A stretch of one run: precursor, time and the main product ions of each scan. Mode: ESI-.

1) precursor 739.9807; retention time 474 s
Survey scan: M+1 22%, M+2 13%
Mass;relative abundance
158.928;44
290.966;44
312.950;88
392.872;44
392.911;999
402.973;44
402.987;44
403.989;44
414.910;88
426.011;176
447.999;44
494.864;44
527.932;88
664.146;88
739.988;88

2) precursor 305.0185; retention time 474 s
Mass;relative abundance
40.018;333
59.015;333
74.021;333
78.960;666
96.966;333
111.010;999
139.091;666
153.058;333
153.069;333
165.068;666
183.078;666

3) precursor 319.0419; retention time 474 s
Mass;relative abundance
78.959;236
96.970;999
101.024;73

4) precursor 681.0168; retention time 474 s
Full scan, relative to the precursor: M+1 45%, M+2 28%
Mass;relative abundance
290.975;159
312.945;79
329.017;119
389.040;999
390.039;79
430.950;79
644.943;79

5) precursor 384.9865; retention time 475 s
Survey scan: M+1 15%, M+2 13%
Mass;relative abundance
59.013;56
67.016;56
78.960;432
85.030;223
87.012;223
96.967;167
111.012;999
154.973;111
158.923;618
174.979;111
176.934;56
217.009;56
254.942;111
260.954;56
272.956;496
278.863;56
305.038;56
384.985;278

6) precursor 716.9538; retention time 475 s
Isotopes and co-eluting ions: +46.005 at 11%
Mass;relative abundance
290.966;122
318.996;46
323.022;46
329.002;46
329.012;69
380.011;69
384.979;46
392.885;90
392.916;999
402.990;753
424.971;46
426.011;69
620.030;92
620.051;115
620.076;46
716.960;120

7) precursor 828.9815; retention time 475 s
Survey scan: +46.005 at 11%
Mass;relative abundance
392.922;113
402.996;999
426.026;76
504.943;732
620.062;76

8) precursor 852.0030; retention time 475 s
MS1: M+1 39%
Mass;relative abundance
184.986;81
403.001;999
403.978;81
426.005;81
504.946;659
505.928;81
526.925;162
527.942;162
527.974;531
606.899;81
607.903;81
716.938;81
828.995;81
851.998;774

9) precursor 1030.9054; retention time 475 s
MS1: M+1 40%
Mass;relative abundance
402.979;106
402.996;211
504.955;106
527.961;106
706.845;106
706.864;211
706.898;211
738.903;211
738.925;317
738.971;106
739.938;106
851.966;106
852.286;106
1030.917;999

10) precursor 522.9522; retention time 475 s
Mass;relative abundance
78.963;82
96.958;41
96.973;82
111.022;82
134.050;82
158.914;82
158.926;206
176.928;41
179.039;41
198.913;41
211.001;41
254.936;41
278.880;82
278.891;82
290.971;123
305.019;82
312.945;206
323.027;232
328.042;206
329.060;82
332.923;82
334.934;82
402.990;999
406.943;82
406.957;82
424.962;205
424.982;324
426.008;206

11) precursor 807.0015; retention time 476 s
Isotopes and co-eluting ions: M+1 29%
Mass;relative abundance
384.979;67
402.996;999
482.952;61
577.008;64
807.013;79

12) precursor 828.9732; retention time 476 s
Mass;relative abundance
323.030;40
402.998;999
403.998;40
504.939;621
505.944;40
577.002;81

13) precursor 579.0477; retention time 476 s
Mass;relative abundance
78.961;78
96.969;98
111.022;113
120.970;59
158.928;237
176.934;59
208.985;59
254.990;160
259.015;59
290.971;59
305.016;78
319.047;137
323.017;261
325.035;110
332.921;59
384.988;159
385.973;59
386.989;121
402.993;999
404.003;137
404.995;576
444.938;232
535.030;78

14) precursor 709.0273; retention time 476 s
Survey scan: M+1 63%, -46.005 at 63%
Mass;relative abundance
78.961;51
96.966;51
158.927;77
272.954;51
306.068;26
307.015;26
323.014;26
360.959;26
362.926;26
382.994;26
384.977;263
389.018;26
389.035;26
402.993;140
403.013;77
403.981;26
404.993;51
424.965;26
427.012;26
430.886;26
442.023;26
462.929;26
464.963;51
535.027;26
579.008;26
611.012;26
611.053;51
709.018;999

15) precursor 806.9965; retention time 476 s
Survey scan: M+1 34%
Mass;relative abundance
402.990;999
482.949;58
806.997;45

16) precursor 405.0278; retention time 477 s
Mass;relative abundance
78.959;999
80.963;289
96.967;83
111.021;786
112.025;66
113.025;131
158.925;920
160.933;546
178.941;61
192.990;54
272.963;88
273.969;78
274.961;363
292.968;62
305.014;63
307.030;124
323.032;50
325.033;77
386.992;341

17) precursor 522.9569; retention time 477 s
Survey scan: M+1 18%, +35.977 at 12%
Mass;relative abundance
78.959;153
96.970;40
111.016;177
128.036;118
158.927;183
160.924;40
176.930;40
274.949;53
278.877;67
280.024;40
290.971;53
305.024;95
312.945;167
323.032;401
337.002;53
381.964;40
384.988;53
402.996;999
403.989;40
404.995;40
406.952;67
406.974;53
424.974;624
425.971;53
504.914;40

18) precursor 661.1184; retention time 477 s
Mass;relative abundance
110.984;13
211.007;13
221.054;13
256.900;13
259.019;13
290.963;13
306.070;13
312.932;13
312.952;13
322.073;25
328.034;25
354.043;25
354.051;25
388.024;76
388.060;25
402.993;38
430.941;13
430.970;25
532.073;51
533.062;13
540.011;13
540.047;51
604.050;25
643.085;25
643.120;38
643.231;25
659.068;25
661.122;999

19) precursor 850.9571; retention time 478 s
Mass;relative abundance
184.984;206
290.971;35
403.001;294
404.993;35
406.963;35
426.011;105
426.032;35
504.911;35
504.943;105
505.982;35
526.874;35
526.922;607
527.026;35
527.942;70
527.958;105
527.978;35
606.858;70
606.879;176
661.075;35
661.100;105
661.126;176
661.147;35
752.948;70
752.987;105
832.916;70
832.957;70
848.270;70
850.945;999

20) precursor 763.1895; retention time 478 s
Mass;relative abundance
78.956;13
89.022;6
96.969;54
101.023;6
143.034;9
161.043;109
179.054;19
221.065;6
263.074;9
281.073;6
281.087;15
341.108;77
383.118;23
402.987;29
403.989;6
425.121;40
443.137;22
503.151;26
545.172;54
587.186;65
601.132;10
605.191;14
664.892;14
665.215;7
719.118;7
719.133;7
745.188;11
763.185;999

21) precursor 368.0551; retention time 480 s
Mass;relative abundance
74.006;999
78.958;666
86.020;333
114.052;333
125.066;333
127.085;333
128.031;666
134.027;333
143.044;333
153.062;333
158.926;333
171.075;666
192.033;333
226.953;333
332.910;333

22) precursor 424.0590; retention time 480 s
Mass;relative abundance
78.959;867
96.969;181
111.018;607
158.926;999
174.982;50
192.994;42
272.956;311
290.963;63
305.024;139
323.027;172
384.979;220
402.993;207

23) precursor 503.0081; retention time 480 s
Mass;relative abundance
78.960;183
96.969;137
111.015;46
158.923;183
160.933;46
174.979;46
178.879;137
178.975;46
180.900;46
196.987;91
200.919;46
200.933;301
210.999;46
242.848;91
242.864;46
258.945;137
272.956;613
274.916;46
290.975;91
305.019;91
305.033;91
323.022;91
384.985;999
402.993;388
405.001;137
405.018;91
467.979;91
503.009;228

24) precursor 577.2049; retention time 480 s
Mass;relative abundance
78.961;148
96.969;167
111.019;89
158.926;119
176.936;148
200.945;59
208.985;119
244.922;59
254.994;59
259.022;59
272.954;119
290.961;59
305.009;89
305.031;59
318.991;59
323.035;221
352.965;119
384.993;351
385.992;59
402.998;999
403.995;119
533.016;251
533.039;89

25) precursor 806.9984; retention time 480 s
Mass;relative abundance
402.993;999
482.955;51
806.997;57

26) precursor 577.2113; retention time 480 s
Mass;relative abundance
78.958;118
78.963;118
96.970;79
111.021;118
158.923;158
176.934;621
190.975;79
208.981;118
254.994;197
272.947;118
305.019;118
323.004;79
323.035;355
324.028;79
352.965;197
384.985;347
401.001;79
402.987;999
403.024;155
403.989;158
533.013;158
533.032;118

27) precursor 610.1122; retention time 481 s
Mass;relative abundance
96.970;51
105.999;51
143.046;76
155.085;51
160.005;51
179.037;51
197.056;101
209.050;51
225.054;76
253.045;488
254.048;51
254.068;101
259.019;51
271.060;699
272.091;457
288.063;76
303.027;220
304.062;204
305.046;209
306.070;999
337.015;127
338.057;202
402.993;76
424.973;233
467.083;76
548.099;127
579.028;76
592.082;76

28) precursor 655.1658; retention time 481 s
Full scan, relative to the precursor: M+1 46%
Mass;relative abundance
105.996;45
118.048;134
128.037;45
143.046;45
177.033;45
179.043;45
197.056;89
225.022;45
231.044;45
241.087;89
253.045;134
254.070;45
259.017;89
271.049;89
271.058;45
272.070;45
272.091;223
288.063;89
304.060;89
306.077;999
316.112;134
338.052;134
348.090;338
350.104;466
382.068;89
526.122;179
610.112;134
611.046;89

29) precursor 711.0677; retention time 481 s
Mass;relative abundance
96.974;41
158.926;20
192.986;20
254.989;20
273.000;61
290.961;20
305.011;41
306.065;41
323.029;144
329.012;20
350.107;41
387.031;82
387.119;20
388.037;20
402.996;234
426.008;20
455.072;173
466.980;20
526.119;20
527.974;41
535.036;170
579.012;235
611.140;20
613.101;20
614.054;20
655.141;41
655.174;41
711.073;999

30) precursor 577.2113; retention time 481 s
Mass;relative abundance
78.960;185
96.967;699
111.016;93
126.056;46
158.925;335
174.973;46
176.936;999
190.962;46
195.906;46
199.107;93
200.939;46
208.987;46
236.985;46
241.026;46
252.974;46
253.128;46
254.994;519
289.133;46
305.014;93
323.022;185
324.025;46
352.971;597
384.977;415
400.981;93
401.021;93
402.999;847
404.003;185
533.029;139

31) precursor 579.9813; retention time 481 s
Mass;relative abundance
111.019;52
158.925;72
254.992;193
255.991;89
305.016;43
306.018;48
323.027;340
324.028;347
384.980;41
385.984;51
402.993;774
403.998;999

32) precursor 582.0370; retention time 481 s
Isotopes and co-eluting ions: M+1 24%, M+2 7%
Mass;relative abundance
78.960;72
96.972;49
111.021;116
158.923;183
254.992;233
255.993;178
256.997;101
257.996;73
305.021;60
306.018;98
323.030;320
324.030;529
325.030;118
326.032;102
384.982;50
385.981;77
402.993;468
403.995;999
404.995;246
406.003;402
580.027;503
582.032;386

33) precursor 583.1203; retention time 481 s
Mass;relative abundance
78.958;316
96.969;96
111.025;96
158.934;144
160.929;144
254.989;144
255.991;96
256.997;284
258.003;96
274.961;96
290.966;144
290.983;144
306.026;144
307.030;96
323.030;445
324.008;96
324.015;96
324.030;191
325.028;239
326.034;239
327.037;96
384.985;96
402.999;365
403.998;608
404.992;770
406.003;999
407.000;550
580.027;346

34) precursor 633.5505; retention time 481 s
Mass;relative abundance
78.959;999
111.021;798
134.045;780
158.925;453
174.979;302
192.992;302
254.945;302
286.996;302
305.014;453
324.020;302
325.038;302
328.037;302
346.062;302
384.982;604
402.987;302
403.992;302
407.006;302
442.070;302
442.085;302
522.041;302
566.054;302
566.549;302
577.559;302
578.055;302
580.030;302
583.032;302
610.043;453
611.064;302

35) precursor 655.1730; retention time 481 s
Mass;relative abundance
96.967;89
134.043;89
197.062;89
241.078;89
272.077;89
306.070;579
316.107;177
316.119;89
328.044;177
348.077;89
350.107;444
382.068;177
405.009;177
410.970;89
477.134;89
490.943;89
582.025;89
637.148;89
655.170;999

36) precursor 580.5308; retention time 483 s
Mass;relative abundance
78.958;117
96.970;50
111.018;109
158.927;161
254.989;207
255.993;92
256.999;128
305.016;67
306.023;43
307.017;64
323.027;337
324.030;191
325.033;353
384.982;68
385.989;59
386.986;78
402.993;563
403.998;450
404.998;999

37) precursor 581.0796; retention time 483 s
Mass;relative abundance
78.958;64
111.019;87
158.923;94
254.989;167
255.989;49
256.993;122
305.014;44
323.027;263
324.028;108
325.030;302
386.986;64
402.999;369
403.995;193
404.998;999

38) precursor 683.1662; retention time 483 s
Mass;relative abundance
111.018;40
254.989;79
255.993;30
256.993;76
261.134;30
272.088;40
306.070;116
323.030;108
324.025;40
325.028;141
326.103;56
344.109;133
376.088;236
378.091;295
386.984;30
402.996;262
403.972;30
404.001;69
404.992;516
410.059;50
554.123;50
581.025;313
605.270;30
665.135;30
683.164;999

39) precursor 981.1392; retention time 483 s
Mass;relative abundance
176.927;15
292.918;15
306.060;15
326.093;15
344.099;15
376.077;30
378.071;15
378.088;44
378.107;30
379.083;15
402.982;15
505.982;15
554.116;15
579.036;30
581.019;15
605.298;15
635.060;15
652.077;44
652.099;30
657.082;15
683.164;112
683.201;30
805.959;15
806.997;44
808.079;15
883.154;44
963.098;30
981.143;999

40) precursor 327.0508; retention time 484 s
Mass;relative abundance
78.960;162
96.970;190
110.022;999
111.007;180
128.039;276
138.978;70
146.051;70
172.058;114
210.997;52
229.013;87
240.062;52
265.056;52

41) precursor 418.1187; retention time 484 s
Mass;relative abundance
78.959;483
96.011;64
96.958;151
96.970;211
110.023;686
111.022;215
127.052;43
128.034;262
158.926;999
169.060;43
172.058;43
174.981;64
176.940;136
187.069;171
192.992;64
196.053;43
196.063;86
240.051;581
272.954;175
284.040;107
290.978;64
302.056;86
304.028;64
305.016;64
323.022;64
384.990;107
402.006;64
402.998;141

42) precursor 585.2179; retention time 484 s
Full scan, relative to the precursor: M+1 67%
Mass;relative abundance
78.954;167
96.967;167
127.087;167
128.034;167
171.088;167
185.058;167
197.058;334
210.088;167
249.049;167
254.068;334
254.084;167
272.088;501
273.091;167
304.040;167
304.082;167
306.065;334
306.082;999
338.042;167
360.131;167
380.011;167
388.107;167
406.104;167
406.133;334
409.964;334
409.990;501
469.954;167
473.024;167
554.109;167

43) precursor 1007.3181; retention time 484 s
Mass;relative abundance
605.183;76
748.221;115
748.267;115
790.228;76
808.282;76
924.119;76
942.129;999
943.130;191

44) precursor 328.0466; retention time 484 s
Mass;relative abundance
43.004;332
78.959;332
96.972;829
100.002;166
110.029;332
111.013;999
128.042;498
134.061;166
155.001;332
155.020;166
172.043;498
172.051;332
178.035;166
178.055;332
178.078;332
222.066;332
222.077;166
230.022;166
240.855;166
240.971;166
243.240;166
243.898;166
244.203;166
245.030;166
245.794;166
266.045;663

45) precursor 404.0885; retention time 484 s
Mass;relative abundance
78.958;668
96.967;66
111.021;262
112.024;218
155.048;56
158.925;999
272.958;132
273.962;162
306.021;68
324.030;86
385.986;160

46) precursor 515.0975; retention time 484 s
Mass;relative abundance
78.955;160
96.967;107
96.973;107
158.925;999
174.979;53
176.934;300
184.984;107
214.016;53
272.084;53
272.951;160
274.241;53
302.049;53
304.053;107
318.853;53
319.047;107
323.019;53
323.093;53
328.039;107
329.020;53
329.045;53
337.056;107
339.068;445
371.044;160
408.004;717
426.028;267
487.971;107
505.979;214
515.103;562

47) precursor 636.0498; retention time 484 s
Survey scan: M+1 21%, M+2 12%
Mass;relative abundance
78.958;26
294.003;39
312.006;246
323.027;451
384.985;81
391.981;58
402.993;71
636.041;999

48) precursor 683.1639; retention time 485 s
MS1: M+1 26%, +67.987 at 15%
Mass;relative abundance
175.023;111
193.041;84
272.088;56
277.057;56
295.064;56
304.989;56
306.080;111
323.027;56
326.092;56
338.047;56
344.109;139
347.071;56
376.074;111
378.096;331
396.114;418
401.111;84
401.142;56
410.056;56
410.078;84
433.096;84
435.122;56
554.126;56
572.158;999
573.140;56
636.052;56
652.095;364
653.140;56
665.149;84

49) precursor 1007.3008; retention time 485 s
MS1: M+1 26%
Mass;relative abundance
306.080;50
326.092;25
344.088;25
376.077;50
378.118;25
396.100;25
410.056;25
443.140;25
554.116;25
572.121;74
586.154;25
605.187;50
636.059;50
652.084;50
652.120;25
683.098;50
683.153;99
683.201;74
684.211;25
748.236;74
748.271;25
790.267;50
808.238;25
808.266;50
909.314;50
958.472;25
989.930;25
1007.291;999

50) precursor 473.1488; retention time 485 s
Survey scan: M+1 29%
Mass;relative abundance
78.960;999
96.962;107
114.998;214
127.049;107
132.033;214
146.043;214
158.923;534
176.934;427
176.947;107
199.073;214
208.157;107
211.079;214
216.929;107
224.106;214
225.052;107
228.095;214
242.109;778
242.120;320
243.050;107
243.063;214
243.096;214
252.134;107
256.947;107
272.954;107
274.972;107
340.120;214
357.151;214
358.126;427

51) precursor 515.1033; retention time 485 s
Mass;relative abundance
78.961;119
96.966;60
127.049;60
128.037;60
158.925;119
176.932;119
190.948;60
199.075;60
208.034;60
290.973;60
318.851;60
323.017;60
329.022;60
329.040;60
337.058;119
339.081;999
340.089;60
340.830;60
357.085;60
371.025;60
371.050;238
399.045;60
417.028;60
417.099;119
435.002;60
435.096;60
473.134;60
515.100;759

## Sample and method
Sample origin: Homo sapiens
MS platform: ABI Sciex 6600 TripleTOF
Genotype: circLARP2 knockout
Strain: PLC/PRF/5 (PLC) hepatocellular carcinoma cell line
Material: Cultured cells
Run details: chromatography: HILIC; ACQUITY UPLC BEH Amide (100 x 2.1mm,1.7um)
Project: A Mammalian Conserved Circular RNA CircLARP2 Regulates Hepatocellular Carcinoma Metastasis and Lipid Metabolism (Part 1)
